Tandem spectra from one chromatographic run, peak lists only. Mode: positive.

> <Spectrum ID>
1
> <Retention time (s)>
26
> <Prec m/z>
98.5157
87.0042 [100]
56.9651 [65]
95.0087 [63]
96.0094 [44]
97.0095 [32]
88.0233 [23]
86.0039 [22]
72.9370 [17]
96.0448 [14]
90.9476 [13]
55.9345 [12]
63.9994 [10]
79.0180 [10]
92.9861 [8]

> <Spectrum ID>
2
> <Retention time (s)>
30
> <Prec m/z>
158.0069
125.0029 [100]
97.0076 [92]
131.1181 [56]
55.9344 [36]
106.9920 [35]
146.9616 [18]
108.9589 [17]
125.9613 [15]
153.9561 [14]
116.9760 [10]
126.9683 [8]
74.9310 [8]
131.9743 [8]
128.9504 [7]

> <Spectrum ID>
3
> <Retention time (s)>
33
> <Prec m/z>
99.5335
56.9649 [100]
88.0232 [77]
97.0286 [24]
79.0181 [20]
87.0038 [20]
95.0089 [14]
97.0077 [12]
96.0094 [12]
86.0040 [9]
90.9474 [8]
74.9751 [6]
92.9867 [5]
72.9370 [5]
77.0162 [4]

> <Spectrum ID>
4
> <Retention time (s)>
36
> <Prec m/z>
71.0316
56.9641 [100]
55.9352 [56]
57.9328 [36]
68.5257 [36]
55.9290 [29]
58.9990 [22]

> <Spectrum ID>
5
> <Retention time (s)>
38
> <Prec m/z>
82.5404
56.9649 [100]
71.9523 [12]
79.0180 [12]
55.9343 [6]
74.9758 [5]
77.0089 [4]
71.0292 [3]

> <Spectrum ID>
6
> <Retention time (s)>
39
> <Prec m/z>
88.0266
56.9648 [100]
55.9347 [56]
72.9368 [40]
86.0067 [21]
81.9369 [20]
88.0235 [14]
77.0084 [8]
71.9303 [7]
57.9348 [6]
62.9897 [6]

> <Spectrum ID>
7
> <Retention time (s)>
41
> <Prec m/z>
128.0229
97.0076 [100]
84.9598 [32]
56.9649 [20]
88.0757 [19]
120.9806 [13]
55.9346 [13]
78.9972 [11]
125.0032 [10]
71.9518 [10]
70.0650 [9]
120.0239 [8]
56.0491 [7]
125.9846 [6]
102.9713 [5]

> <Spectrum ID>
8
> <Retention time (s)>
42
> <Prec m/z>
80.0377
56.9650 [100]
63.9975 [24]
46.9956 [8]
74.9755 [7]
55.9342 [7]
62.9894 [5]
65.9926 [4]
61.0104 [3]

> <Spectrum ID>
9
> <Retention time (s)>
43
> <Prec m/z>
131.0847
97.0077 [100]
88.0755 [41]
70.0651 [15]
99.0036 [14]
56.0498 [12]
71.0602 [10]
125.0024 [10]
122.0202 [9]
55.9344 [9]
62.9291 [8]
84.0807 [8]
78.9968 [8]
121.9666 [7]
113.1079 [7]

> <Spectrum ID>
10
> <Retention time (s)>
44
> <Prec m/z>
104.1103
56.9648 [100]
88.0231 [61]
79.0180 [21]
97.0078 [20]
97.0282 [18]
74.9750 [6]
58.0651 [6]
92.9860 [4]

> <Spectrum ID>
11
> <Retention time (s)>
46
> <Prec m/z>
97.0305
87.0037 [100]
56.9647 [60]
95.0089 [35]
90.9475 [24]
86.0042 [24]
72.9374 [19]
84.0108 [16]
55.9353 [15]
69.0459 [13]
72.0286 [10]
81.0336 [10]
80.0341 [10]
83.0365 [9]
81.0453 [9]

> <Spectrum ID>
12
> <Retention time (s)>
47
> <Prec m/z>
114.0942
108.9581 [100]
87.0916 [21]
72.9368 [17]
97.0074 [16]
90.9474 [14]
56.9646 [14]
98.0071 [9]
74.9304 [8]
107.0129 [8]
106.9633 [7]
70.0644 [7]
91.0010 [5]
110.9598 [4]
45.0329 [4]

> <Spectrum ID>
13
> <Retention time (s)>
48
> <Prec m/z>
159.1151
125.0026 [100]
97.0076 [89]
131.1181 [50]
106.9921 [31]
55.9345 [28]
108.9583 [17]
146.9612 [15]
153.9559 [13]
125.9608 [11]
116.9763 [9]
88.0759 [7]
74.9309 [7]
90.9477 [6]
78.9964 [6]

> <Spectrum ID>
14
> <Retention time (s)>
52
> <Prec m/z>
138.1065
91.0545 [100]
116.9661 [94]
79.0210 [57]
56.9649 [30]
138.1029 [27]
80.9447 [26]
108.9581 [24]
92.0580 [19]
126.9692 [16]
106.9637 [15]
84.9594 [12]
134.9773 [12]
115.9703 [12]
95.0090 [11]

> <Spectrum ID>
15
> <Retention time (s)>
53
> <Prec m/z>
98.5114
95.0089 [100]
56.9647 [94]
87.0037 [66]
96.0091 [42]
88.0237 [28]
86.0042 [24]
97.0092 [20]
62.9902 [15]
90.9489 [14]
72.9374 [12]
63.9979 [11]
56.0504 [11]
55.9344 [11]
58.0653 [10]

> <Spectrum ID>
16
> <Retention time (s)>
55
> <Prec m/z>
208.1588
146.1174 [100]
184.9692 [63]
138.9917 [61]
194.0201 [59]
84.9597 [57]
139.9763 [38]
162.0078 [37]
120.9816 [30]
174.9835 [29]
70.0643 [23]
203.9369 [20]
56.9648 [20]
87.0431 [17]
132.1014 [16]

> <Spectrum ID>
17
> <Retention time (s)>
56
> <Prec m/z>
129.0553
97.0075 [100]
88.0754 [39]
70.0648 [18]
55.9348 [13]
56.0497 [10]
56.9649 [9]
84.0803 [8]
125.0031 [8]
78.9970 [8]
99.0030 [6]
113.1073 [6]
120.0238 [6]
62.9286 [5]
84.9587 [5]

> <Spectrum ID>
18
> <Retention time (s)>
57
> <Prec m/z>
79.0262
56.9648 [100]
63.9975 [69]
76.5151 [47]
67.5101 [10]
62.9901 [9]
46.9949 [5]
53.0390 [5]
61.0106 [5]
74.9740 [4]
44.9799 [3]
65.9937 [3]
62.0171 [3]
70.0136 [3]

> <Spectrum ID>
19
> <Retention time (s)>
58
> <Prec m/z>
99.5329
56.9647 [100]
88.0231 [69]
79.0178 [21]
97.0289 [20]
95.0088 [19]
87.0040 [15]
97.0075 [12]
96.0093 [10]
86.0038 [8]
92.9851 [7]
74.9759 [5]
90.9475 [5]
72.9380 [4]
60.0441 [3]

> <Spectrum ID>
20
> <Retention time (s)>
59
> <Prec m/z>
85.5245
56.9653 [100]
71.9520 [71]
74.9750 [12]
60.9575 [11]
56.0495 [10]
55.9373 [7]
55.9339 [6]
70.0669 [5]
72.9376 [5]
67.9522 [5]
45.0539 [5]
55.0554 [4]
79.0184 [4]
84.0142 [4]

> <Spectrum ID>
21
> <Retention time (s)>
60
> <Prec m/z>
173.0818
97.0078 [100]
148.0188 [95]
138.9914 [66]
150.0144 [51]
84.9592 [50]
122.0188 [48]
120.0237 [42]
125.0028 [41]
130.0073 [37]
167.9507 [36]
149.9403 [33]
144.9348 [31]
90.9028 [28]
78.9966 [26]

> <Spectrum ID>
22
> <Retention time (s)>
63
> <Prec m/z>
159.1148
125.0027 [100]
97.0077 [93]
131.1179 [61]
106.9919 [34]
55.9344 [26]
108.9584 [14]
146.9614 [13]
116.9762 [11]
125.9606 [11]
153.9563 [10]
88.0759 [8]
74.9309 [7]
126.9690 [7]
90.9476 [6]

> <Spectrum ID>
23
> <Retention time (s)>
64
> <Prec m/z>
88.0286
56.9650 [100]
55.9344 [52]
72.9372 [39]
86.0597 [15]
81.9364 [14]
86.0062 [13]
57.9351 [11]
77.9989 [9]
74.9744 [7]

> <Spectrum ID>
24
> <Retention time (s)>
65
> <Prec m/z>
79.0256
56.9648 [100]
63.9976 [76]
76.5152 [42]
46.9951 [15]
67.5103 [11]
62.9905 [8]
62.0183 [7]
61.0112 [6]
55.9343 [6]
74.9763 [5]
45.9873 [4]

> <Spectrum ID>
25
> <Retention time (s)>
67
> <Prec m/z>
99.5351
56.9649 [100]
88.0231 [68]
97.0284 [20]
79.0177 [20]
87.0039 [18]
95.0089 [18]
97.0083 [13]
96.0094 [10]
74.9750 [7]
86.0036 [6]
92.9854 [5]
72.9368 [4]
58.0652 [3]

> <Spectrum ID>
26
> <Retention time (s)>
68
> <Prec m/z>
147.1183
99.0916 [100]
121.9663 [84]
123.9644 [50]
122.0194 [32]
62.9289 [29]
97.0071 [27]
64.9272 [22]
98.9501 [11]
56.9649 [10]
100.0974 [10]
58.0650 [9]
138.9912 [9]
131.9623 [9]
84.9593 [8]

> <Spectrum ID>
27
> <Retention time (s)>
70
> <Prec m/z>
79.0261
56.9647 [100]
63.9977 [64]
76.5151 [39]
46.9955 [11]
61.0115 [10]
67.5099 [7]
55.9343 [7]
62.0191 [6]
74.9756 [5]
44.9800 [3]

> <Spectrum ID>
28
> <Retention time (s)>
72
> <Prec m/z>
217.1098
190.9536 [100]
169.9485 [69]
138.9919 [64]
146.9627 [53]
84.9592 [52]
128.9512 [42]
208.9635 [41]
194.9486 [40]
151.9384 [38]
159.1172 [37]
133.9276 [37]
200.1463 [37]
167.9517 [36]
153.0071 [32]

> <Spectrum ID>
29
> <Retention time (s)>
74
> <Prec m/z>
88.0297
56.9648 [100]
72.9367 [31]
55.9339 [28]
86.0064 [18]
81.9376 [11]
60.9571 [9]
57.9343 [8]
79.0184 [7]
60.0439 [6]
74.9749 [6]
70.0644 [5]

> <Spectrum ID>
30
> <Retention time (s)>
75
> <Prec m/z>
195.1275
135.0440 [100]
123.9648 [47]
107.9600 [45]
193.0497 [37]
107.0859 [35]
109.9587 [34]
179.1055 [33]
141.9701 [30]
174.9844 [30]
174.1487 [30]
98.0963 [26]
133.1020 [25]
133.0292 [22]
138.9908 [21]

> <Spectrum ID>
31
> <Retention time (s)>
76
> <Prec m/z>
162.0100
131.1180 [100]
138.9916 [52]
84.9598 [42]
56.9646 [24]
116.9666 [21]
139.9825 [21]
132.1217 [16]
108.9585 [16]
131.9752 [15]
120.9811 [14]
91.0541 [13]
80.9446 [13]
138.0343 [13]
125.9626 [12]

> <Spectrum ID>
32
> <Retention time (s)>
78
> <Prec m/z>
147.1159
99.0918 [100]
121.9662 [94]
123.9643 [55]
147.1129 [36]
62.9290 [34]
122.0196 [26]
97.0077 [18]
64.9274 [15]
58.0653 [12]
138.9915 [9]
98.9505 [9]
145.1339 [8]
112.0996 [7]
86.0605 [7]

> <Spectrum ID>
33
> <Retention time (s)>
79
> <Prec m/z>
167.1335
138.9913 [100]
84.9595 [78]
120.9810 [29]
102.9700 [13]
162.0074 [12]
143.9966 [6]
56.9647 [6]
150.9750 [5]
125.9863 [4]
141.9696 [3]
157.0022 [3]

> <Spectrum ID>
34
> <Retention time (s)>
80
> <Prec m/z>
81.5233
56.9647 [100]
63.9977 [22]
79.0180 [14]
74.9756 [8]
62.9899 [7]
55.9342 [4]

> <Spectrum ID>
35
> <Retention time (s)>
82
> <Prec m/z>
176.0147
117.0700 [100]
91.0546 [73]
125.0027 [69]
138.9911 [43]
150.0147 [38]
169.9486 [35]
152.0228 [34]
115.0542 [33]
56.9650 [33]
122.0195 [31]
167.0239 [28]
92.9002 [27]
84.9591 [26]
151.9372 [22]

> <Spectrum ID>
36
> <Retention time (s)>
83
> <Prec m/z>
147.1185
99.0917 [100]
121.9662 [96]
123.9644 [52]
62.9291 [41]
122.0198 [31]
97.0078 [25]
64.9273 [19]
56.9651 [14]
58.0652 [11]
112.0997 [11]
98.9508 [9]
138.9917 [8]
100.0758 [7]
88.0753 [7]

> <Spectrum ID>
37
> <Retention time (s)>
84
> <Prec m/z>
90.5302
87.0039 [100]
56.9650 [71]
55.9341 [25]
72.9371 [21]
86.0061 [10]
88.0230 [9]
81.9374 [8]
79.0179 [5]
62.9279 [4]
60.9577 [4]
74.9768 [4]
57.9348 [4]
62.9911 [4]
71.9282 [4]

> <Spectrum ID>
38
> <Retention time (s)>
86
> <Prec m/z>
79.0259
56.9648 [100]
63.9976 [51]
76.5148 [40]
61.0108 [13]
62.0190 [8]
46.9954 [7]
67.5108 [6]
62.9893 [5]
74.9728 [4]
65.9939 [4]
55.9349 [3]

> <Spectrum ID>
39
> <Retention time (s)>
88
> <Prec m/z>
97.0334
87.0038 [100]
56.9644 [61]
95.0086 [36]
86.0033 [16]
90.9471 [13]
81.0344 [12]
83.0377 [9]
71.0293 [9]
72.0281 [8]
71.9524 [8]
72.9364 [7]
53.0385 [6]
74.9753 [6]
80.0356 [6]

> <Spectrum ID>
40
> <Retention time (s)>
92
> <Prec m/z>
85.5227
56.9648 [100]
71.9512 [29]
79.9738 [6]
60.9584 [5]
55.9353 [5]
72.9370 [5]
56.0507 [4]
64.9542 [3]

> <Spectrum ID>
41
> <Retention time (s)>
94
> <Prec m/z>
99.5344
56.9648 [100]
88.0230 [62]
95.0085 [24]
97.0283 [18]
79.0177 [15]
87.0039 [13]
97.0084 [10]
96.0095 [6]
74.9753 [6]
90.9467 [4]
92.9869 [4]
86.0031 [3]
70.0128 [3]

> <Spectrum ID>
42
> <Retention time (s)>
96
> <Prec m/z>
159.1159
97.0075 [100]
125.0023 [96]
131.1178 [58]
106.9918 [35]
55.9344 [25]
108.9581 [15]
146.9612 [13]
153.9559 [12]
125.9608 [11]
116.9761 [9]
88.0758 [9]
74.9310 [8]
128.9505 [6]
126.9685 [6]

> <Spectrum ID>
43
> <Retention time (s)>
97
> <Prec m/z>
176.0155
117.0696 [100]
91.0542 [73]
125.0025 [56]
138.9908 [38]
56.9650 [37]
84.9594 [28]
146.9314 [28]
149.0131 [28]
106.9921 [27]
152.0232 [27]
167.0227 [25]
115.0541 [24]
150.0143 [22]
169.9483 [21]

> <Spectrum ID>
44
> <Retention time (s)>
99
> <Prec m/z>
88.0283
56.9646 [100]
72.9370 [42]
55.9340 [39]
81.9376 [30]
86.0063 [29]
71.9284 [10]
86.0593 [9]
74.9990 [8]
79.0174 [8]
74.9743 [8]

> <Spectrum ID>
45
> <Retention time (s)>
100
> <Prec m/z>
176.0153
117.0700 [100]
91.0543 [64]
125.0028 [63]
56.9651 [35]
152.0228 [30]
169.9492 [30]
115.0536 [29]
150.0137 [28]
119.0490 [26]
84.9602 [25]
106.9926 [24]
138.9915 [21]
149.0130 [21]
143.0495 [21]

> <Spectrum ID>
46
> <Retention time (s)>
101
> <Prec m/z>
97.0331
87.0042 [100]
56.9649 [65]
95.0089 [55]
86.0046 [16]
55.9338 [13]
83.0379 [12]
72.9375 [12]
72.0288 [11]
95.0174 [10]
81.0332 [10]
90.9461 [10]
80.0348 [9]
70.0648 [8]
84.0157 [8]

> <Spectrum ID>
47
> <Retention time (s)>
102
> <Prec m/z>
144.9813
99.0917 [100]
121.9660 [92]
123.9642 [47]
138.9917 [38]
62.9289 [34]
122.0192 [32]
97.0074 [24]
84.9595 [21]
64.9271 [14]
98.9501 [12]
58.0649 [11]
120.9809 [10]
112.0998 [10]
131.9624 [9]

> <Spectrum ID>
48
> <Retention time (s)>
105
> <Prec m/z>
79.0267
56.9648 [100]
63.9978 [60]
76.5152 [41]
67.5100 [17]
61.0104 [11]
65.9955 [8]
74.9745 [7]
46.9949 [7]
62.9897 [7]
62.0179 [5]
76.9291 [5]
45.9865 [3]

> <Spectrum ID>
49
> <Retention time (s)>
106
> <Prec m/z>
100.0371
56.9648 [100]
88.0230 [51]
97.0284 [21]
79.0182 [17]
97.0078 [12]
87.0034 [11]
95.0088 [11]
74.9753 [7]
96.0097 [5]
92.9859 [4]
86.0036 [4]

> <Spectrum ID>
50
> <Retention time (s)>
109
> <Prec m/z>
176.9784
117.0701 [100]
91.0539 [46]
125.0031 [35]
174.9846 [29]
56.9646 [25]
152.0226 [24]
115.0544 [24]
138.9917 [16]
146.9328 [16]
106.9921 [15]
143.0493 [15]
97.9904 [14]
169.9494 [13]
167.0236 [12]

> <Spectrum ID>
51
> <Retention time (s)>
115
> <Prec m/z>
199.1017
146.9614 [100]
153.9561 [62]
128.9506 [46]
125.0029 [39]
176.9724 [32]
135.9452 [22]
91.0537 [19]
106.9923 [17]
174.9852 [15]
55.9345 [15]
155.0705 [13]
81.0700 [12]
158.9614 [11]
117.9350 [11]

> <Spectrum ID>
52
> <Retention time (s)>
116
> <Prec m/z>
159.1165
125.0026 [100]
97.0075 [89]
131.1179 [50]
106.9920 [35]
55.9344 [20]
108.9581 [15]
116.9764 [10]
146.9621 [10]
153.9559 [10]
125.9607 [9]
126.9693 [7]
88.0758 [7]
90.9477 [5]
74.9304 [5]

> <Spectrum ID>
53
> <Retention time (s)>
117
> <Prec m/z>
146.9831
99.0919 [100]
121.9662 [82]
123.9643 [57]
62.9290 [32]
122.0195 [31]
97.0077 [27]
64.9273 [19]
112.0999 [12]
58.0654 [11]
138.9909 [11]
98.9502 [10]
100.0951 [10]
56.9647 [10]
145.1342 [8]

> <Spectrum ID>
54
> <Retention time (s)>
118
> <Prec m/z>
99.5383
56.9647 [100]
88.0231 [60]
97.0288 [16]
95.0086 [16]
79.0178 [16]
87.0040 [14]
97.0081 [12]
96.0101 [7]
74.9755 [6]
86.0040 [5]
92.9867 [4]
72.9368 [3]
63.9976 [3]

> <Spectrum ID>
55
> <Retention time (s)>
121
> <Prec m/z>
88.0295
56.9647 [100]
55.9339 [33]
72.9364 [19]
77.9983 [13]
81.9371 [12]
86.0059 [11]
74.9746 [10]
79.0180 [10]
60.9591 [6]

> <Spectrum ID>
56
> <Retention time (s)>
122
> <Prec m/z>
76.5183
63.9979 [100]
46.9949 [28]
62.0188 [10]
74.9316 [9]
61.0102 [8]
69.9966 [7]
62.9903 [5]
53.0401 [4]
53.0022 [4]
56.9653 [3]

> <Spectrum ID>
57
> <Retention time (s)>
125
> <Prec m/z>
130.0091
97.0074 [100]
88.0755 [45]
70.0648 [14]
99.0033 [13]
122.0192 [11]
56.9648 [10]
78.9968 [9]
125.0020 [9]
84.0804 [9]
113.1072 [9]
55.9347 [8]
86.0967 [8]
56.0496 [7]
62.9292 [7]

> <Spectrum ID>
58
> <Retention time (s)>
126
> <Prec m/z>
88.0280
56.9648 [100]
55.9345 [26]
72.9366 [19]
86.0055 [14]
81.9371 [10]
70.0642 [10]
57.9342 [6]
86.0599 [6]
68.9535 [6]
71.9294 [5]

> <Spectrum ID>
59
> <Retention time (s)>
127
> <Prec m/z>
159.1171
125.0028 [100]
97.0077 [96]
131.1180 [52]
106.9919 [36]
55.9345 [21]
146.9612 [11]
108.9588 [10]
153.9554 [10]
116.9760 [9]
125.9609 [9]
88.0756 [7]
74.9307 [6]
131.9747 [5]
90.9473 [5]

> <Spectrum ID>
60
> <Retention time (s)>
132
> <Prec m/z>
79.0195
56.9648 [100]
63.9976 [57]
76.5146 [33]
79.0179 [19]
46.9956 [16]
67.5100 [14]
62.9907 [13]
62.0184 [8]
61.0107 [8]
74.9744 [7]
65.9935 [7]
55.9339 [4]
53.0389 [4]

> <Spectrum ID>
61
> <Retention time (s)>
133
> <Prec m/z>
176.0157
117.0700 [100]
91.0539 [82]
125.0021 [55]
167.0220 [42]
138.9910 [36]
115.0541 [31]
106.9909 [31]
56.9653 [26]
149.0125 [24]
97.0079 [23]
134.0131 [23]
146.9609 [23]
84.9594 [23]
74.9302 [21]

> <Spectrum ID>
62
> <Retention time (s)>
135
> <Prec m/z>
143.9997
121.9661 [100]
99.0916 [39]
138.9914 [34]
122.0192 [31]
62.9288 [31]
123.9646 [26]
84.9598 [20]
108.9580 [18]
97.0069 [12]
131.9618 [10]
98.9505 [9]
120.9804 [8]
64.9271 [8]
86.0599 [8]

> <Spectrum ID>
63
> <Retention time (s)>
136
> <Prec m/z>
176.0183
117.0698 [100]
91.0543 [69]
125.0022 [52]
56.9645 [41]
138.9911 [40]
115.0543 [34]
167.0228 [33]
84.9594 [29]
152.0240 [27]
106.9921 [26]
169.9480 [25]
122.0182 [24]
119.0495 [22]
97.9909 [19]

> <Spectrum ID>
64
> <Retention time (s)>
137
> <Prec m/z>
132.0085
97.0076 [100]
88.0755 [59]
70.0650 [23]
99.0031 [13]
129.1020 [12]
113.1073 [12]
56.9647 [11]
62.9288 [10]
125.0031 [10]
122.0187 [9]
56.0496 [9]
84.0807 [9]
121.9663 [8]
120.0236 [7]

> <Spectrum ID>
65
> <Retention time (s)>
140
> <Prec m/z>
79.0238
56.9647 [100]
63.9977 [54]
76.5150 [49]
79.0202 [17]
67.5101 [13]
46.9945 [9]
74.9756 [7]
62.9906 [7]
74.5187 [4]
61.0111 [4]

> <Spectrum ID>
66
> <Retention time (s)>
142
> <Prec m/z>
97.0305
87.0043 [100]
56.9648 [80]
95.0090 [69]
86.0047 [22]
90.9477 [20]
62.9906 [20]
69.0445 [18]
55.9346 [16]
83.0379 [15]
81.9371 [13]
72.9377 [12]
93.0200 [12]
72.0266 [11]
60.0439 [11]

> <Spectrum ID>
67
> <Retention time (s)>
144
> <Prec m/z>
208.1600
194.0200 [100]
184.9696 [82]
138.9917 [79]
84.9594 [75]
174.9848 [49]
167.0230 [32]
139.9774 [27]
125.9855 [21]
143.9961 [20]
87.0447 [20]
120.9807 [20]
186.9293 [17]
107.0844 [16]
102.9707 [15]

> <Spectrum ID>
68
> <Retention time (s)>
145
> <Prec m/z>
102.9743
56.9647 [100]
88.0230 [66]
97.0284 [25]
79.0177 [21]
97.0078 [12]
60.9575 [6]
74.9750 [4]
90.0199 [4]
97.9837 [3]

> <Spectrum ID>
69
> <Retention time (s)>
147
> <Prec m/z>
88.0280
56.9647 [100]
72.9369 [28]
55.9346 [24]
86.0059 [21]
81.9374 [12]
79.0185 [11]
86.0597 [6]
77.9989 [5]
57.9359 [5]

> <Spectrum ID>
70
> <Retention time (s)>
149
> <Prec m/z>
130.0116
97.0074 [100]
88.0754 [35]
70.0649 [17]
99.0031 [12]
84.0803 [11]
122.0191 [9]
121.9659 [9]
62.9290 [9]
56.9651 [8]
78.9971 [8]
56.0495 [8]
55.9346 [7]
120.0234 [7]
125.0025 [7]

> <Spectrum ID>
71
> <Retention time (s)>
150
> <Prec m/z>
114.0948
108.9580 [100]
114.0916 [80]
72.9372 [25]
87.0909 [24]
56.9646 [18]
79.0540 [17]
96.0810 [16]
97.0082 [14]
98.0073 [14]
90.9482 [13]
69.0698 [13]
55.0545 [12]
107.0124 [11]
74.9306 [11]

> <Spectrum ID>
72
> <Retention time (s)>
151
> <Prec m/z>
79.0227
56.9651 [100]
63.9974 [70]
76.5150 [30]
79.0188 [27]
67.5096 [16]
46.9955 [8]
61.0105 [6]
74.9753 [6]
65.9948 [5]
62.9907 [4]
62.0124 [3]
70.0117 [3]

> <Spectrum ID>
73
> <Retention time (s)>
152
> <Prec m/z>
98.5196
95.0091 [100]
87.0036 [91]
56.9649 [83]
86.0039 [38]
96.0091 [34]
97.0081 [26]
90.9476 [17]
62.9903 [14]
56.0493 [14]
95.9991 [11]
88.0232 [10]
74.9753 [9]
70.0654 [9]
55.9341 [8]

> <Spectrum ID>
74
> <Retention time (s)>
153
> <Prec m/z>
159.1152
97.0075 [100]
125.0025 [95]
131.1178 [56]
106.9920 [30]
55.9344 [21]
146.9613 [11]
125.9609 [11]
108.9582 [11]
116.9762 [11]
153.9557 [11]
88.0750 [8]
74.9307 [8]
126.9687 [7]
78.9969 [7]

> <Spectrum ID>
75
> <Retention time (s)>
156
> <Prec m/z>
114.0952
108.9580 [100]
87.0916 [20]
72.9373 [18]
90.9480 [17]
97.0076 [17]
56.9650 [17]
114.0915 [13]
74.9307 [12]
98.0072 [11]
107.0120 [8]
106.9633 [6]
70.0647 [5]
69.0696 [5]
92.9984 [4]

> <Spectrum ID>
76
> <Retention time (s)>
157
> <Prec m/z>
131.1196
131.1178 [100]
97.0073 [94]
88.0755 [40]
70.0650 [13]
99.0032 [12]
121.9660 [9]
86.0960 [8]
129.1026 [8]
84.0806 [8]
125.0029 [8]
62.9289 [8]
56.0495 [7]
56.9648 [7]
113.1071 [7]

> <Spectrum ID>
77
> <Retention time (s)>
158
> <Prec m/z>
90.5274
87.0039 [100]
56.9648 [73]
55.9344 [21]
72.9379 [18]
88.0231 [16]
81.9370 [11]
74.9743 [6]
86.0061 [6]
62.9291 [6]
79.0177 [5]
60.0443 [4]
78.0144 [4]
62.9900 [3]
77.0071 [3]

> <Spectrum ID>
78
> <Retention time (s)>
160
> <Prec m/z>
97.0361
56.9647 [100]
87.0036 [77]
95.0086 [63]
90.9473 [32]
86.0024 [19]
81.0325 [19]
95.0188 [15]
55.9349 [14]
82.0145 [14]
97.0399 [13]
72.9377 [13]
81.9380 [13]
72.0268 [12]
91.0556 [11]

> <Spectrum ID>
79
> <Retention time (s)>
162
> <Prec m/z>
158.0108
125.0024 [100]
97.0074 [96]
131.1180 [56]
106.9919 [41]
55.9343 [20]
146.9611 [13]
153.9562 [12]
125.9604 [12]
108.9579 [12]
88.0752 [10]
74.9305 [9]
128.9505 [9]
116.9759 [6]
78.9973 [6]

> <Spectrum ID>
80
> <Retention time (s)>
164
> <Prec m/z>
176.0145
117.0701 [100]
91.0538 [85]
125.0023 [79]
56.9648 [54]
150.0142 [44]
138.9912 [43]
122.0187 [39]
106.9921 [37]
167.0225 [35]
169.9481 [34]
84.9599 [33]
119.0487 [30]
149.0130 [29]
115.0545 [29]

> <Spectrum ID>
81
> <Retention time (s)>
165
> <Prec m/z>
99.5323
56.9647 [100]
88.0232 [61]
97.0284 [27]
95.0091 [20]
79.0181 [17]
97.0077 [12]
87.0039 [8]
96.0093 [7]
86.0041 [6]
74.9751 [5]
92.9858 [3]

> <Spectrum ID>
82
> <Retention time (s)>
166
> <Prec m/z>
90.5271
87.0038 [100]
56.9650 [76]
55.9342 [26]
72.9371 [15]
88.0231 [10]
65.0396 [7]
81.9367 [6]
62.9293 [6]
88.0051 [6]
77.0093 [6]
83.0096 [5]
74.9768 [5]
60.9577 [4]
62.9903 [4]

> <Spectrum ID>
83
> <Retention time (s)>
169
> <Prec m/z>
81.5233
56.9648 [100]
63.9977 [23]
79.0190 [13]
46.9953 [6]
55.9349 [4]
74.9763 [3]

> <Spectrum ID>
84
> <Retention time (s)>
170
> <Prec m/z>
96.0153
71.0296 [100]
80.0340 [87]
87.0040 [78]
94.0634 [56]
56.9649 [38]
83.0369 [27]
81.0336 [24]
53.0389 [23]
89.0389 [22]
90.9480 [22]
72.0282 [20]
82.0132 [20]
67.0545 [15]
83.0136 [13]

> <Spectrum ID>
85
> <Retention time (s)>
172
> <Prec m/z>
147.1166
99.0915 [100]
121.9664 [84]
123.9641 [52]
147.1128 [45]
62.9288 [33]
122.0186 [28]
97.0078 [20]
64.9271 [18]
98.9502 [10]
56.9650 [10]
131.9611 [9]
58.0652 [9]
138.9916 [8]
99.0027 [8]

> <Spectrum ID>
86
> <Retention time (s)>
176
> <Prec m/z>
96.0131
71.0288 [100]
80.0340 [57]
87.0043 [53]
56.9650 [42]
94.0640 [40]
82.0138 [38]
78.0341 [26]
53.0388 [21]
90.9484 [19]
81.0331 [18]
83.0379 [18]
77.0071 [17]
55.9345 [13]
89.0396 [13]

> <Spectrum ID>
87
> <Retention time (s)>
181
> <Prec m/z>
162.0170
131.1180 [100]
138.9911 [64]
84.9598 [45]
116.9658 [21]
108.9579 [17]
120.9815 [16]
139.9825 [16]
88.0751 [15]
56.9647 [14]
132.1210 [14]
55.9349 [11]
102.9699 [11]
125.9609 [9]
126.9690 [8]

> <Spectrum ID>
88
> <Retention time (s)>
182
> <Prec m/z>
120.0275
95.0087 [100]
108.9583 [32]
118.0857 [29]
86.0034 [25]
120.0242 [23]
97.0075 [22]
56.9646 [21]
58.0651 [18]
104.0138 [17]
59.0727 [16]
62.9290 [15]
80.0490 [12]
96.0443 [11]
116.9659 [9]

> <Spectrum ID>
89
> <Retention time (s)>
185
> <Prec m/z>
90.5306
87.0038 [100]
56.9648 [62]
72.9368 [14]
55.9345 [14]
88.0233 [10]
81.9375 [9]
74.9753 [8]
79.0179 [4]
60.0428 [4]
60.9576 [3]

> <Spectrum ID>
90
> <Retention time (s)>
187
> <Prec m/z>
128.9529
97.0076 [100]
88.0753 [54]
70.0651 [22]
56.9646 [14]
84.0808 [11]
78.9969 [10]
56.0497 [9]
125.0025 [9]
99.0042 [8]
84.9590 [8]
113.1077 [7]
120.0234 [7]
55.9344 [7]
84.0684 [6]

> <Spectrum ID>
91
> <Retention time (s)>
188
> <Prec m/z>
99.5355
56.9648 [100]
88.0230 [75]
95.0084 [23]
97.0285 [21]
79.0179 [13]
87.0036 [12]
97.0077 [12]
96.0097 [10]
86.0035 [8]
74.9757 [7]
58.0655 [5]
92.9862 [4]
63.9976 [4]
72.9365 [3]

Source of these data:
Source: Psiadia lucida
Preparation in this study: Plant extracts in hexane or methanol; LC-MS/MS with collision energies of 20 and 40 eV; different injection volumes.
Extract: hexane extract
Study: LC-MS/MS analysis of Psiadia lucida from Madagascar
Repository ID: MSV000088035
